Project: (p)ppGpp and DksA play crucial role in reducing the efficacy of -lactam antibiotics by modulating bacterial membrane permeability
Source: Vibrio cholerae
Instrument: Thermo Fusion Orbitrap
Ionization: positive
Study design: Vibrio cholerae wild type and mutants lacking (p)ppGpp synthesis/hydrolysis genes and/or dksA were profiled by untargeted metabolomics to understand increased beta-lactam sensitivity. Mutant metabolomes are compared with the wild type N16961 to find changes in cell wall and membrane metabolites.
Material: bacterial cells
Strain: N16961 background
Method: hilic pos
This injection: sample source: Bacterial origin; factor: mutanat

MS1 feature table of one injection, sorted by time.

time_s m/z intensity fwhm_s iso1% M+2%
1144 181.122 5.0e3 64 - -
1144 408.723 4.9e3 36 - -
1146 271.227 1.2e4 96 - -
1146 195.123 1.2e4 29 - -
1146 155.143 7.2e3 121 - -
1146 127.123 5.7e3 39 - -
1146 127.087 5.2e3 18 - -
1148 112.076 5.9e3 222 - -
1148 283.263 5.6e3 75 - -
1149 297.217 2.1e4 593 - -
1149 89.060 1.0e4 598 - -
1149 146.081 8.5e3 62 - -
1149 125.096 7.7e3 160 - -
1149 248.230 5.0e3 28 - -
1149 274.827 4.8e3 62 - -
1149 332.811 4.7e3 27 - -
1151 484.076 5.7e3 11 - -
1153 102.055 6.0e3 77 - -
1153 99.055 4.7e3 12 - -
1156 90.055 7.9e3 385 - -
1158 166.086 1.2e4 91 - -
1158 195.123 9.7e3 18 - -
1158 169.037 6.2e3 48 - -
1158 283.225 5.9e3 53 - -
1158 284.805 5.1e3 27 - -
1158 98.919 4.9e3 36 - -
1160 272.222 6.7e3 23 - -
1160 538.163 4.6e3 25 - -
1162 277.265 2.5e4 194 - -
1162 297.242 9.7e3 7 - -
1164 375.079 1.2e4 14 - -
1164 440.268 9.3e3 9 - -
1164 460.294 8.6e3 7 - -
1164 408.626 5.0e3 41 - -
1164 168.123 4.8e3 16 - -
1164 320.840 4.8e3 28 - -
1165 299.258 1.4e4 14 - -
1165 295.227 6.2e3 11 - -
1165 175.157 5.4e3 96 - -
1165 337.214 5.2e3 9 - -
